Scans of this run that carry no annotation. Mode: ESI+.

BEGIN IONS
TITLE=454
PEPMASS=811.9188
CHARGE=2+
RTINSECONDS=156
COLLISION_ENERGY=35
666.227 166
666.983 87
680.277 616
681.032 392
722.811 130
723.579 151
728.455 99
736.743 922
737.511 999
788.371 152
789.162 225
793.250 45
794.152 158
802.230 89
1065.533 43
1066.556 82
1067.576 45
1164.619 97
1165.604 209
1166.566 131
1222.546 100
1223.501 70
END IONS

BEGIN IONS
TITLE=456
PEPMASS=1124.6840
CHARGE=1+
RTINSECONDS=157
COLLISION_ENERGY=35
994.701 64
995.688 67
1065.655 790
1066.610 999
1105.634 159
1106.630 263
END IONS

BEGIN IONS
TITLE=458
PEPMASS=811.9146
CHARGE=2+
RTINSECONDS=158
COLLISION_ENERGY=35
666.228 95
666.992 114
680.270 599
681.047 287
723.137 190
728.196 80
736.733 999
737.605 860
788.676 272
789.562 54
793.841 91
794.684 41
802.541 51
1066.490 90
1164.540 116
1165.521 179
1166.528 96
1221.621 41
1222.600 80
1223.568 53
END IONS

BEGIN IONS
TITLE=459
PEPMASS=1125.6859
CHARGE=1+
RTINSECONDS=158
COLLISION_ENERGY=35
995.618 64
996.674 67
1065.799 91
1066.620 867
1067.608 999
1097.568 43
1106.600 202
1107.622 257
END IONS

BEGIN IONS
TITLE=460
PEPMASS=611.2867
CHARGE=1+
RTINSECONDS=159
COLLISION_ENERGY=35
195.133 173
196.159 100
236.167 66
237.099 52
365.245 60
366.211 111
367.253 101
368.213 46
369.233 90
370.193 70
397.249 399
398.239 815
399.283 715
436.296 66
437.179 121
438.272 135
448.236 426
449.216 987
450.189 999
578.309 108
579.335 318
593.224 57
594.273 47
END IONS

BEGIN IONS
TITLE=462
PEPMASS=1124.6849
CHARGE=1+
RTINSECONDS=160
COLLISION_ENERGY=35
995.540 74
1065.726 273
1066.603 999
1096.579 49
1105.812 59
1106.639 265
END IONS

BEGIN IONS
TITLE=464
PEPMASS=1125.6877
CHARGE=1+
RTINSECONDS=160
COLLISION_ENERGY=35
995.608 71
996.648 74
1066.565 999
1067.611 952
1106.651 229
1107.676 264
END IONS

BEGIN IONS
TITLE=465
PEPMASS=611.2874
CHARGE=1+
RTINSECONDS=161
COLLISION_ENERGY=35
195.049 145
196.167 74
236.099 46
237.209 50
365.256 53
366.233 100
367.261 104
368.179 50
369.217 75
370.291 91
397.243 381
398.242 788
399.330 618
436.282 75
437.223 130
438.217 103
448.234 335
449.240 999
450.209 890
578.262 144
579.222 294
593.367 69
594.415 41
END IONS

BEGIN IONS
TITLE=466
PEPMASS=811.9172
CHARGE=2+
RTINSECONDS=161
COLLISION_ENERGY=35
666.274 152
667.153 66
680.251 548
681.047 294
723.063 186
727.878 40
728.633 62
736.758 999
737.476 708
788.632 255
793.774 101
794.538 59
802.214 81
995.468 42
1065.396 51
1066.454 91
1164.510 95
1165.540 205
1166.618 130
1222.595 84
1223.568 54
END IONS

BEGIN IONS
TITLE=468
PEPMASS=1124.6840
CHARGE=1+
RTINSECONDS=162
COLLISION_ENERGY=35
994.533 50
995.594 69
1038.661 42
1065.701 651
1066.675 999
1105.646 153
1106.596 251
END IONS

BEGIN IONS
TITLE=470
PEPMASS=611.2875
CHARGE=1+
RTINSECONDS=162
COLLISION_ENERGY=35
195.117 132
196.214 56
236.135 55
365.247 53
366.265 117
368.293 49
369.242 90
397.304 385
398.288 926
399.369 137
436.152 66
437.163 145
448.243 412
449.221 999
450.222 186
578.290 265
579.227 78
END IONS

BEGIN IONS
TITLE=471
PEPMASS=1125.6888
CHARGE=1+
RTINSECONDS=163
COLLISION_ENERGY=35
995.678 77
996.672 59
1066.039 182
1066.714 871
1067.640 999
1097.786 41
1106.592 206
1107.670 272
END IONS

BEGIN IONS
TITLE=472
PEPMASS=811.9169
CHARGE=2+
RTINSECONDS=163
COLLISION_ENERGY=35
666.221 151
666.990 98
680.488 687
681.444 84
722.870 131
723.620 99
728.585 65
736.831 999
737.526 685
788.636 262
793.747 90
794.567 40
802.589 51
995.535 44
1066.558 73
1164.619 106
1165.573 190
1166.517 109
1221.666 45
1222.660 99
1223.681 45
END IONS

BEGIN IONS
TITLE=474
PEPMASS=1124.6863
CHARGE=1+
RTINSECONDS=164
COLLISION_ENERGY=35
994.670 54
995.602 63
1065.641 745
1066.605 999
1105.679 186
1106.655 244
END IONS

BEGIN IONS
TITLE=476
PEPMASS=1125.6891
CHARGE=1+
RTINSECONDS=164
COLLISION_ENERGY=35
995.625 77
996.703 49
1065.956 127
1066.691 999
1067.639 764
1106.620 235
1107.641 192
END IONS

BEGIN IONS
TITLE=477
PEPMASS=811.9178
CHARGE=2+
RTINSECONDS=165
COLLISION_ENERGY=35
666.283 118
667.120 46
680.408 638
681.407 55
722.978 169
728.323 42
736.802 999
737.512 396
788.521 248
794.053 88
802.164 75
995.473 42
1066.534 74
1164.552 88
1165.539 185
1166.540 62
1222.583 90
END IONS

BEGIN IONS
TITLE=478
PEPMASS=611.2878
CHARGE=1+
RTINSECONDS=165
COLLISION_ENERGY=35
195.094 116
196.164 56
236.163 49
365.258 61
366.216 105
367.193 52
368.276 53
369.268 84
397.246 389
398.233 840
399.233 189
436.216 71
437.139 119
448.236 411
449.224 999
450.225 256
577.701 49
578.359 266
579.318 99
593.150 43
END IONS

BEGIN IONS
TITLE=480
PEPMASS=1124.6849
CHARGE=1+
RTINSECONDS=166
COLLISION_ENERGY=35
994.610 58
995.736 54
1065.647 758
1066.606 999
1105.625 191
1106.630 242
END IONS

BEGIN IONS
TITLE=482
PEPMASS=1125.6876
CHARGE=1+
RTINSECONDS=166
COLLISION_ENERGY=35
995.633 43
996.569 60
1066.582 599
1067.615 999
1106.659 99
1107.653 254
END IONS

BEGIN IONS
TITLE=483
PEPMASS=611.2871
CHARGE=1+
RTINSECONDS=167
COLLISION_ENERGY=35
195.171 137
196.229 60
236.150 55
237.170 42
365.288 61
366.279 102
367.288 47
368.211 58
369.214 89
397.230 407
398.229 848
399.258 238
435.264 43
436.223 63
437.254 125
448.264 364
449.236 999
450.204 320
578.246 249
579.353 101
593.257 40
END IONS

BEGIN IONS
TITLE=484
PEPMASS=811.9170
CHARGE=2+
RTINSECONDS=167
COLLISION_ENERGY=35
666.228 69
666.892 79
679.840 42
680.587 508
681.523 48
722.780 68
723.496 85
728.414 49
737.036 999
738.056 152
788.234 84
789.043 133
793.792 70
794.438 43
802.228 62
1066.483 53
1067.395 48
1164.521 60
1165.602 170
1166.568 125
1222.532 64
1223.492 41
END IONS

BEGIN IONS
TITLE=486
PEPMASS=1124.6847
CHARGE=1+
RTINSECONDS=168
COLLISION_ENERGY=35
994.609 56
995.599 66
1065.688 753
1066.652 999
1096.585 40
1105.618 175
1106.598 234
END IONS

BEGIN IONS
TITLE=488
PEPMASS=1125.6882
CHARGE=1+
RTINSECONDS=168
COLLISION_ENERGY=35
995.622 74
1066.618 999
1067.631 567
1106.611 225
1107.642 147
END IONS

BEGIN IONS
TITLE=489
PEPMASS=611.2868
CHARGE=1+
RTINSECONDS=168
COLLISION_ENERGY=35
195.085 125
196.076 66
236.295 60
365.259 50
366.244 111
368.292 55
369.197 95
397.247 436
398.273 875
399.271 245
436.262 58
437.177 150
438.269 42
448.252 516
449.212 999
450.234 287
578.338 242
579.358 119
593.268 55
END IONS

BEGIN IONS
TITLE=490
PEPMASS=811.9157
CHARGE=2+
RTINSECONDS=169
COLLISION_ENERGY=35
666.584 93
680.229 308
680.948 163
722.956 141
728.148 42
736.977 999
738.029 72
788.579 165
794.044 66
802.178 46
1066.553 46
1164.492 63
1165.563 125
1166.552 68
1222.625 61
END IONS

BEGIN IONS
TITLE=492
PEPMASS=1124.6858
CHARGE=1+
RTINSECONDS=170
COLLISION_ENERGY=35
994.658 44
995.639 61
1065.642 446
1066.639 999
1096.575 40
1105.638 92
1106.633 245
END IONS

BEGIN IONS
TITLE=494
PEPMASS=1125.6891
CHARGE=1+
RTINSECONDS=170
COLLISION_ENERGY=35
995.717 54
996.642 47
1066.636 999
1067.633 657
1106.644 230
1107.638 184
END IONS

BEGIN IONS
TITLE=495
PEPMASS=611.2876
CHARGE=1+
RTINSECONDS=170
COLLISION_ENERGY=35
195.079 128
196.098 65
236.223 63
365.253 62
366.212 114
368.265 60
369.228 86
397.327 402
398.290 894
399.283 140
436.279 81
437.203 126
448.181 412
449.210 999
450.203 178
578.242 296
579.363 62
593.281 48
END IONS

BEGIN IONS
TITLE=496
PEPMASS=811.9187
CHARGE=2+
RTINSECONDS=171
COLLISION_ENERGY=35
665.848 41
666.631 146
680.209 397
681.047 451
723.132 192
727.745 50
728.498 62
736.696 884
737.507 999
788.628 218
789.453 71
793.960 174
794.987 50
802.163 75
995.432 55
1065.364 44
1066.477 97
1164.577 85
1165.585 200
1166.550 125
1222.510 69
1223.513 63
END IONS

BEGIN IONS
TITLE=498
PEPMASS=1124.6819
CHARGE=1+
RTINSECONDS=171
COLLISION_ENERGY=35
994.581 63
995.591 62
1065.694 675
1066.631 999
1105.633 168
1106.618 244
END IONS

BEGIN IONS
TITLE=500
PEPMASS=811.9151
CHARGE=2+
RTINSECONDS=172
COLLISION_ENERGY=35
666.364 72
666.988 47
680.258 343
681.053 171
722.807 78
723.546 57
737.005 999
738.010 67
788.569 174
794.030 81
802.150 58
1066.471 64
1164.553 51
1165.560 123
1166.562 59
1222.570 52
END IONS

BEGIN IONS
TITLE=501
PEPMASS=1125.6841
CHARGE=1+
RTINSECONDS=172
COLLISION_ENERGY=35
995.614 68
996.645 47
1066.630 999
1067.635 794
1106.615 215
1107.616 208
END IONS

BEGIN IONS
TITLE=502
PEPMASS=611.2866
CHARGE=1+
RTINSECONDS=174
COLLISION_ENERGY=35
195.085 132
196.150 66
236.191 59
365.196 56
366.207 107
368.249 58
369.256 86
397.278 391
398.285 937
399.263 138
436.203 62
437.170 129
448.244 386
449.245 999
450.213 174
578.293 260
579.255 70
593.291 41
END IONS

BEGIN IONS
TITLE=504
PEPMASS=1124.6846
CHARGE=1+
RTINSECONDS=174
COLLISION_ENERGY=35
995.571 74
1065.743 368
1066.651 999
1096.633 42
1105.802 77
1106.627 260
END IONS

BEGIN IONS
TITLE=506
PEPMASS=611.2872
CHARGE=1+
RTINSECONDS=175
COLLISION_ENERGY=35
195.141 123
196.161 57
236.129 53
237.153 43
365.370 49
366.284 99
367.327 47
368.262 55
369.228 97
397.210 390
398.218 830
399.271 221
435.220 40
436.272 57
437.271 130
448.283 428
449.235 999
450.178 291
578.303 249
579.341 123
593.257 50
END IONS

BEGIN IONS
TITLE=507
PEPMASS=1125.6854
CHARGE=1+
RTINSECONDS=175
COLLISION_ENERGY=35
995.627 80
996.670 72
1065.853 99
1066.627 975
1067.600 999
1106.631 227
1107.676 271
END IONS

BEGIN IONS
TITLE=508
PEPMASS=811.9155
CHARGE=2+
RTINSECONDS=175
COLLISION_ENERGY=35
666.173 111
666.873 62
680.234 458
681.077 275
722.745 123
723.411 69
728.143 82
736.791 999
737.537 522
788.351 154
789.074 158
793.835 105
794.552 40
802.240 77
995.430 48
1065.438 46
1066.476 76
1164.535 86
1165.594 197
1166.549 78
1222.626 85
END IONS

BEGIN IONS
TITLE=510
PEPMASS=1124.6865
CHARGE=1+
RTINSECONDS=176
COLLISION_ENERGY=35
994.579 45
995.596 69
1038.682 42
1065.623 516
1066.596 999
1105.803 147
1106.704 245
END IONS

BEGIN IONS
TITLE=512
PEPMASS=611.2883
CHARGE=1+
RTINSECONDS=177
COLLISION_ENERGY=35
195.098 129
196.095 69
236.204 58
365.225 54
366.232 117
368.186 50
369.242 89
397.312 404
398.294 887
399.278 156
436.242 71
437.229 130
448.257 450
449.209 999
450.191 195
578.283 269
579.354 72
593.233 53
END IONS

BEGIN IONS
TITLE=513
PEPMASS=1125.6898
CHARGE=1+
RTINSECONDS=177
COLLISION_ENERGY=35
995.748 58
996.704 82
1039.562 41
1066.056 128
1066.830 760
1067.668 999
1097.742 65
1106.605 134
1107.683 316
END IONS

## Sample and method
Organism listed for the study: Brassica oleracea var. capitata
Mass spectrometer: LTQ-FT (Thermo Fisher Scientific)
This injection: organism: Brassica oleracea var. capitata; cultivar: T-767; tissue: leaf
Study: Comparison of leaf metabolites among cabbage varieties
